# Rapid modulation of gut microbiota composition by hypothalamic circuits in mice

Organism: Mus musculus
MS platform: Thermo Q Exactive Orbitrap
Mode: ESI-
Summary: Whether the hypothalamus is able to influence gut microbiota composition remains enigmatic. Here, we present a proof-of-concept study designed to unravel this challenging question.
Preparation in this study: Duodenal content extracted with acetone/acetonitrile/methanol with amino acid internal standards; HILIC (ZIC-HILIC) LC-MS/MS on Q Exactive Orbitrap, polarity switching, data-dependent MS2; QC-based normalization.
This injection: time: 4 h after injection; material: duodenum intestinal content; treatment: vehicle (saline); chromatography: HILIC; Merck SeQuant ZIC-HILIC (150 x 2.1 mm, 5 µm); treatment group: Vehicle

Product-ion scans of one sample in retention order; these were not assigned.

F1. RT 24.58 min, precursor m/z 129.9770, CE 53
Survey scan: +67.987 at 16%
S (>20%)	61.9884

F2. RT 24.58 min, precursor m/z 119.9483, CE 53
S (>20%)	61.9883
W (<5%)	76.4998; 104.4544

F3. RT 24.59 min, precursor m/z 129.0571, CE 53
S (>20%)	84.0455; 84.9438; 91.9935; 98.1167

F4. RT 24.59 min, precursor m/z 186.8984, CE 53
S (>20%)	61.9884; 122.8954
M (5-20%)	91.9911; 93.9138; 100.0565; 186.8982

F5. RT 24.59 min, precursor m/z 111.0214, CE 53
S (>20%)	78.9596; 91.9913; 92.7215; 93.3653; 111.0212

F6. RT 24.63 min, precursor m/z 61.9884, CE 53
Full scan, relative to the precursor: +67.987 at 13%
S (>20%)	61.9884

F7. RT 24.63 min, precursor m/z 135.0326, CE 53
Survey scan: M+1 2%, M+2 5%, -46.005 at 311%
S (>20%)	65.0146; 66.0099; 89.0253; 92.0262; 135.0329
M (5-20%)	91.9919; 116.8838; 118.1067

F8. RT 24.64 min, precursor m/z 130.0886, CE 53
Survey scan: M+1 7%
S (>20%)	61.9884; 130.0885
W (<5%)	91.9899

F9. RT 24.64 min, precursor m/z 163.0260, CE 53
S (>20%)	61.9885
M (5-20%)	56.9777; 63.9200; 66.8997

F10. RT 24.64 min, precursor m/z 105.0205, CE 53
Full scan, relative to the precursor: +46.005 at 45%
S (>20%)	59.0138; 91.9910
M (5-20%)	57.1702; 86.7130; 97.9687; 100.7965

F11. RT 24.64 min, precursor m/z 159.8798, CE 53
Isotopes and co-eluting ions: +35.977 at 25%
S (>20%)	61.9883; 91.9920; 141.8694; 159.8803
M (5-20%)	59.9926; 95.1211; 124.1228

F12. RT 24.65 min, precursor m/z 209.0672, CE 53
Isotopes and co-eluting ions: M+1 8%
S (>20%)	50.1034; 52.9651; 61.9883; 72.4774; 77.4858; 84.1545; 86.7011; 91.9894; 93.4688; 95.8412; 101.7401; 136.6506; 141.4942; 201.4714

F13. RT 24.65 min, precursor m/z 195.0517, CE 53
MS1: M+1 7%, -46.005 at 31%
S (>20%)	51.9446; 52.2643; 56.8536; 91.9901; 107.5541; 122.3598; 138.5781

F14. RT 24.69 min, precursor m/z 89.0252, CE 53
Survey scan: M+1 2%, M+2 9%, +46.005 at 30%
S (>20%)	89.0251
W (<5%)	63.2466; 71.0140; 72.4469; 73.8563; 76.8324

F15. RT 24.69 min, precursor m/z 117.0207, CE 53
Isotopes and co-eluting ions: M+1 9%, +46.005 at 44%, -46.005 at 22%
S (>20%)	73.0297; 91.9919; 99.9270; 117.0207

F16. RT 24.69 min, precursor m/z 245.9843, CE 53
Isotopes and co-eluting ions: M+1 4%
S (>20%)	61.9882

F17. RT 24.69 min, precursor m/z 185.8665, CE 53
S (>20%)	61.9884; 139.8742; 157.8851
M (5-20%)	54.0150; 80.0939; 91.9908; 113.0053; 185.8666

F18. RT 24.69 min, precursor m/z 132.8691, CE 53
S (>20%)	68.9962; 91.9926; 132.8693
M (5-20%)	53.9518; 99.1324; 115.0063

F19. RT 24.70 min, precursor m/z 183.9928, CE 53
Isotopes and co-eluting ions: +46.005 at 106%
S (>20%)	57.9755; 68.9959; 69.9992; 91.9923; 113.9906
M (5-20%)	62.0671; 112.9870; 139.1730; 141.8376

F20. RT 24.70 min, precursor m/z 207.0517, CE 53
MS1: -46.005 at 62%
S (>20%)	61.9884; 71.0955; 119.6548; 133.1050

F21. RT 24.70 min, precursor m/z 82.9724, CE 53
S (>20%)	53.7745; 55.0734; 58.4331; 61.3484

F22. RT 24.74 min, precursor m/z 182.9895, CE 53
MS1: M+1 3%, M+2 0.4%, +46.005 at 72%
S (>20%)	68.9959; 112.9870

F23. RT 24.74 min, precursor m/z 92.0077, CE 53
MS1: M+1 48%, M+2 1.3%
S (>20%)	62.8396; 67.0266; 79.0137

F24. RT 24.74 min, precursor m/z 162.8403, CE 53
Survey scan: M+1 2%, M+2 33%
S (>20%)	162.8405
M (5-20%)	61.9884
W (<5%)	51.1882; 52.1142; 59.6983; 71.2707; 72.0733; 84.6275; 90.7620

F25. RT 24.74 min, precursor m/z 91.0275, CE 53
S (>20%)	50.2739; 56.4767; 79.6396

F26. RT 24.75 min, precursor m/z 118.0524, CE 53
S (>20%)	63.7198; 72.0093; 74.0251

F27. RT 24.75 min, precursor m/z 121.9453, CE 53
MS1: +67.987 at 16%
S (>20%)	61.9883
M (5-20%)	55.9682; 94.0307

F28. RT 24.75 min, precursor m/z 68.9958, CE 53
S (>20%)	50.9683; 53.4688; 64.4413

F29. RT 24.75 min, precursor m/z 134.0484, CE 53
S (>20%)	107.0379; 134.0490
M (5-20%)	57.6519; 66.8807; 70.4023; 81.4058; 86.7173; 107.2393

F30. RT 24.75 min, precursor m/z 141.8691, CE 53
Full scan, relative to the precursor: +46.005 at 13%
S (>20%)	51.1559; 53.6495; 60.1904; 61.6514; 62.4263; 71.3660; 133.7353
